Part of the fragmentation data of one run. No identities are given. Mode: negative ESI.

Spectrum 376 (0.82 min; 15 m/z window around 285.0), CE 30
<data>
<Peak mz="102.9873" abundance="15"/>
<Peak mz="106.9918" abundance="4"/>
<Peak mz="110.0346" abundance="5"/>
<Peak mz="114.9874" abundance="4"/>
<Peak mz="118.9650" abundance="14"/>
<Peak mz="120.9607" abundance="10"/>
<Peak mz="130.9822" abundance="61"/>
<Peak mz="131.9831" abundance="8"/>
<Peak mz="132.9795" abundance="12"/>
<Peak mz="146.9599" abundance="100"/>
<Peak mz="147.9640" abundance="2"/>
<Peak mz="148.9557" abundance="10"/>
<Peak mz="150.9817" abundance="3"/>
<Peak mz="158.9772" abundance="29"/>
<Peak mz="159.9787" abundance="4"/>
<Peak mz="160.9753" abundance="4"/>
<Peak mz="174.9550" abundance="82"/>
<Peak mz="175.9595" abundance="3"/>
<Peak mz="196.9546" abundance="2"/>
<Peak mz="208.0033" abundance="9"/>
<Peak mz="214.9265" abundance="5"/>
<Peak mz="216.9227" abundance="3"/>
<Peak mz="228.9274" abundance="8"/>
<Peak mz="235.9979" abundance="7"/>
<Peak mz="250.9180" abundance="2"/>
<Peak mz="256.9228" abundance="4"/>
<Peak mz="283.2646" abundance="2"/>
<Peak mz="284.9182" abundance="2"/>
</data>

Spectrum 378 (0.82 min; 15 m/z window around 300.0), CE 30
<data>
<Peak mz="118.9648" abundance="14"/>
<Peak mz="146.9599" abundance="100"/>
<Peak mz="147.9633" abundance="2"/>
<Peak mz="174.9549" abundance="80"/>
<Peak mz="175.9580" abundance="3"/>
<Peak mz="214.9258" abundance="7"/>
</data>

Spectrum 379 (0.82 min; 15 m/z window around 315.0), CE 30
<data>
<Peak mz="87.0072" abundance="10"/>
<Peak mz="98.0597" abundance="5"/>
<Peak mz="102.9474" abundance="18"/>
<Peak mz="106.9272" abundance="3"/>
<Peak mz="118.9649" abundance="21"/>
<Peak mz="142.0497" abundance="8"/>
<Peak mz="146.9383" abundance="9"/>
<Peak mz="146.9599" abundance="100"/>
<Peak mz="148.0429" abundance="11"/>
<Peak mz="148.9572" abundance="5"/>
<Peak mz="150.9531" abundance="16"/>
<Peak mz="160.9576" abundance="3"/>
<Peak mz="164.9263" abundance="4"/>
<Peak mz="174.9549" abundance="72"/>
<Peak mz="178.9485" abundance="6"/>
<Peak mz="184.9763" abundance="4"/>
<Peak mz="190.0532" abundance="18"/>
<Peak mz="197.9716" abundance="4"/>
<Peak mz="200.0058" abundance="6"/>
<Peak mz="212.9326" abundance="3"/>
<Peak mz="215.9250" abundance="3"/>
<Peak mz="226.0038" abundance="6"/>
<Peak mz="228.9440" abundance="4"/>
<Peak mz="243.9952" abundance="6"/>
<Peak mz="246.0107" abundance="22"/>
<Peak mz="274.0065" abundance="94"/>
<Peak mz="275.0095" abundance="9"/>
<Peak mz="276.0044" abundance="6"/>
</data>

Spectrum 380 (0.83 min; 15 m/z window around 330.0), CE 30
<data>
<Peak mz="53.6653" abundance="4"/>
<Peak mz="57.5520" abundance="4"/>
<Peak mz="105.2727" abundance="6"/>
<Peak mz="106.9270" abundance="9"/>
<Peak mz="118.9651" abundance="31"/>
<Peak mz="146.9600" abundance="100"/>
<Peak mz="150.9157" abundance="10"/>
<Peak mz="174.9551" abundance="80"/>
<Peak mz="178.9475" abundance="9"/>
<Peak mz="188.5375" abundance="5"/>
<Peak mz="252.8785" abundance="12"/>
<Peak mz="255.8773" abundance="10"/>
<Peak mz="270.8750" abundance="8"/>
<Peak mz="274.8936" abundance="6"/>
<Peak mz="298.9167" abundance="11"/>
<Peak mz="306.0246" abundance="9"/>
</data>

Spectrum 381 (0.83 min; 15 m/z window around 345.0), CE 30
<data>
<Peak mz="91.7610" abundance="26"/>
<Peak mz="97.4664" abundance="17"/>
<Peak mz="118.9649" abundance="21"/>
<Peak mz="131.2831" abundance="16"/>
<Peak mz="146.9601" abundance="100"/>
<Peak mz="148.9553" abundance="24"/>
<Peak mz="174.9543" abundance="37"/>
<Peak mz="180.9648" abundance="86"/>
<Peak mz="180.9789" abundance="33"/>
<Peak mz="181.9653" abundance="19"/>
<Peak mz="192.0256" abundance="41"/>
<Peak mz="203.7739" abundance="18"/>
<Peak mz="208.0030" abundance="34"/>
<Peak mz="220.9286" abundance="52"/>
<Peak mz="222.9245" abundance="21"/>
<Peak mz="235.9987" abundance="23"/>
<Peak mz="236.9235" abundance="22"/>
<Peak mz="238.9393" abundance="43"/>
<Peak mz="266.9339" abundance="55"/>
<Peak mz="268.9334" abundance="19"/>
<Peak mz="278.3075" abundance="18"/>
<Peak mz="282.9359" abundance="45"/>
<Peak mz="284.9316" abundance="16"/>
<Peak mz="310.9228" abundance="96"/>
<Peak mz="311.9228" abundance="21"/>
<Peak mz="312.9242" abundance="28"/>
<Peak mz="324.8858" abundance="16"/>
<Peak mz="338.9238" abundance="20"/>
</data>

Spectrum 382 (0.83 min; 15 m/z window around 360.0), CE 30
<data>
<Peak mz="50.7039" abundance="5"/>
<Peak mz="81.3257" abundance="5"/>
<Peak mz="86.8464" abundance="5"/>
<Peak mz="118.9650" abundance="16"/>
<Peak mz="130.9822" abundance="9"/>
<Peak mz="146.9599" abundance="41"/>
<Peak mz="174.9548" abundance="30"/>
<Peak mz="178.9324" abundance="13"/>
<Peak mz="196.9426" abundance="23"/>
<Peak mz="196.9583" abundance="29"/>
<Peak mz="208.0032" abundance="100"/>
<Peak mz="208.9557" abundance="9"/>
<Peak mz="209.0059" abundance="6"/>
<Peak mz="230.3768" abundance="6"/>
<Peak mz="235.9982" abundance="49"/>
<Peak mz="236.9053" abundance="53"/>
<Peak mz="252.9454" abundance="16"/>
<Peak mz="264.9005" abundance="41"/>
<Peak mz="270.9242" abundance="9"/>
<Peak mz="272.9181" abundance="11"/>
<Peak mz="280.9015" abundance="18"/>
<Peak mz="292.9065" abundance="7"/>
<Peak mz="298.9185" abundance="60"/>
<Peak mz="308.8931" abundance="20"/>
<Peak mz="326.9015" abundance="53"/>
<Peak mz="330.9032" abundance="8"/>
</data>

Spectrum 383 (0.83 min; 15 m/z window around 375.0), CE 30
<data>
<Peak mz="64.4382" abundance="5"/>
<Peak mz="87.0979" abundance="6"/>
<Peak mz="118.9650" abundance="15"/>
<Peak mz="146.9599" abundance="100"/>
<Peak mz="150.9148" abundance="6"/>
<Peak mz="174.9552" abundance="61"/>
<Peak mz="196.9563" abundance="8"/>
<Peak mz="223.9766" abundance="6"/>
<Peak mz="230.0326" abundance="8"/>
<Peak mz="252.8790" abundance="18"/>
<Peak mz="255.8748" abundance="6"/>
<Peak mz="260.8249" abundance="6"/>
<Peak mz="298.9206" abundance="10"/>
<Peak mz="304.9139" abundance="18"/>
<Peak mz="323.7896" abundance="6"/>
</data>

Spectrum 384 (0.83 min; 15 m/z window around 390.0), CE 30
<data>
<Peak mz="102.8760" abundance="11"/>
<Peak mz="104.9829" abundance="32"/>
<Peak mz="106.9797" abundance="13"/>
<Peak mz="118.9650" abundance="20"/>
<Peak mz="120.9605" abundance="13"/>
<Peak mz="130.9819" abundance="18"/>
<Peak mz="132.9778" abundance="27"/>
<Peak mz="135.0293" abundance="13"/>
<Peak mz="146.9598" abundance="100"/>
<Peak mz="148.9558" abundance="37"/>
<Peak mz="158.9769" abundance="12"/>
<Peak mz="160.9745" abundance="15"/>
<Peak mz="164.9261" abundance="12"/>
<Peak mz="174.9551" abundance="67"/>
<Peak mz="196.9546" abundance="23"/>
<Peak mz="210.9885" abundance="12"/>
<Peak mz="222.9234" abundance="15"/>
<Peak mz="224.9502" abundance="13"/>
<Peak mz="232.9468" abundance="13"/>
<Peak mz="234.9415" abundance="15"/>
<Peak mz="246.0138" abundance="12"/>
<Peak mz="260.0473" abundance="12"/>
<Peak mz="262.9373" abundance="16"/>
<Peak mz="274.0074" abundance="32"/>
<Peak mz="278.9129" abundance="13"/>
<Peak mz="298.9176" abundance="25"/>
<Peak mz="330.8761" abundance="11"/>
<Peak mz="354.9123" abundance="14"/>
</data>

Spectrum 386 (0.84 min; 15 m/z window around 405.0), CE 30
<data>
<Peak mz="72.4043" abundance="5"/>
<Peak mz="79.7314" abundance="5"/>
<Peak mz="118.9648" abundance="17"/>
<Peak mz="120.9605" abundance="29"/>
<Peak mz="130.9821" abundance="25"/>
<Peak mz="132.9791" abundance="7"/>
<Peak mz="137.9692" abundance="5"/>
<Peak mz="146.9600" abundance="100"/>
<Peak mz="148.9557" abundance="54"/>
<Peak mz="158.9770" abundance="16"/>
<Peak mz="160.9754" abundance="5"/>
<Peak mz="164.9259" abundance="13"/>
<Peak mz="166.9231" abundance="5"/>
<Peak mz="174.9549" abundance="80"/>
<Peak mz="186.2128" abundance="5"/>
<Peak mz="188.3916" abundance="5"/>
<Peak mz="196.9559" abundance="5"/>
<Peak mz="208.0032" abundance="13"/>
<Peak mz="222.9242" abundance="16"/>
<Peak mz="235.9990" abundance="10"/>
<Peak mz="248.9233" abundance="8"/>
<Peak mz="250.9198" abundance="20"/>
<Peak mz="256.9001" abundance="5"/>
<Peak mz="276.9201" abundance="9"/>
<Peak mz="278.9143" abundance="31"/>
<Peak mz="288.9369" abundance="7"/>
<Peak mz="298.9178" abundance="9"/>
<Peak mz="312.8568" abundance="5"/>
</data>

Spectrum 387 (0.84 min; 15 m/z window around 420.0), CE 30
<data>
<Peak mz="118.9649" abundance="8"/>
<Peak mz="120.9612" abundance="3"/>
<Peak mz="130.9821" abundance="18"/>
<Peak mz="136.9315" abundance="6"/>
<Peak mz="146.9600" abundance="90"/>
<Peak mz="147.9635" abundance="3"/>
<Peak mz="148.9557" abundance="7"/>
<Peak mz="158.9775" abundance="11"/>
<Peak mz="160.9757" abundance="3"/>
<Peak mz="164.9265" abundance="7"/>
<Peak mz="174.9550" abundance="100"/>
<Peak mz="175.9591" abundance="5"/>
<Peak mz="222.9261" abundance="3"/>
<Peak mz="248.9239" abundance="2"/>
<Peak mz="264.9012" abundance="5"/>
<Peak mz="274.0054" abundance="2"/>
<Peak mz="278.9149" abundance="4"/>
<Peak mz="280.8951" abundance="3"/>
<Peak mz="288.9361" abundance="4"/>
<Peak mz="304.9138" abundance="17"/>
<Peak mz="308.8907" abundance="4"/>
<Peak mz="314.8954" abundance="4"/>
<Peak mz="326.9015" abundance="6"/>
<Peak mz="338.8884" abundance="3"/>
<Peak mz="356.8961" abundance="3"/>
<Peak mz="358.8890" abundance="4"/>
<Peak mz="366.8808" abundance="8"/>
<Peak mz="394.8780" abundance="5"/>
</data>

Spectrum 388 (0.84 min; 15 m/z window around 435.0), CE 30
<data>
<Peak mz="118.9647" abundance="9"/>
<Peak mz="130.9825" abundance="3"/>
<Peak mz="146.9599" abundance="91"/>
<Peak mz="147.9635" abundance="3"/>
<Peak mz="150.9532" abundance="4"/>
<Peak mz="174.9549" abundance="100"/>
<Peak mz="175.9588" abundance="3"/>
<Peak mz="178.9486" abundance="2"/>
<Peak mz="274.0061" abundance="2"/>
<Peak mz="304.9138" abundance="16"/>
<Peak mz="310.8719" abundance="2"/>
<Peak mz="354.8650" abundance="3"/>
<Peak mz="382.8588" abundance="4"/>
<Peak mz="410.8520" abundance="3"/>
<Peak mz="434.8701" abundance="4"/>
</data>

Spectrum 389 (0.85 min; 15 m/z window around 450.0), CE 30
<data>
<Peak mz="71.8996" abundance="2"/>
<Peak mz="79.5235" abundance="2"/>
<Peak mz="96.4843" abundance="2"/>
<Peak mz="99.0522" abundance="2"/>
<Peak mz="118.9648" abundance="13"/>
<Peak mz="146.9599" abundance="100"/>
<Peak mz="147.9636" abundance="3"/>
<Peak mz="148.0423" abundance="3"/>
<Peak mz="148.9573" abundance="3"/>
<Peak mz="150.9533" abundance="3"/>
<Peak mz="164.9269" abundance="3"/>
<Peak mz="174.9550" abundance="77"/>
<Peak mz="190.0536" abundance="4"/>
<Peak mz="197.9714" abundance="2"/>
<Peak mz="226.0023" abundance="3"/>
<Peak mz="227.9999" abundance="3"/>
<Peak mz="246.0111" abundance="13"/>
<Peak mz="248.9233" abundance="3"/>
<Peak mz="274.0062" abundance="45"/>
<Peak mz="275.0112" abundance="4"/>
<Peak mz="276.0050" abundance="3"/>
<Peak mz="304.9138" abundance="14"/>
<Peak mz="354.8410" abundance="7"/>
<Peak mz="403.9649" abundance="12"/>
<Peak mz="404.9645" abundance="2"/>
<Peak mz="449.9692" abundance="3"/>
</data>

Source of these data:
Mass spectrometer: Thermo Q Exactive Orbitrap
Preparation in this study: His6-tagged bait purified on Ni-NTA magnetic beads, size-exclusion cleanup, ligands released in 80% methanol; C18 reversed-phase LC, Q Exactive Orbitrap, positive and negative full MS 50-1000 m/z at 70,000 resolution.
Run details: method: negative ion mode, C18 reversed phase; run type: standard; material: small molecule standard mixes; sample source: standards (STD); pulldowngroup: standards
Dataset: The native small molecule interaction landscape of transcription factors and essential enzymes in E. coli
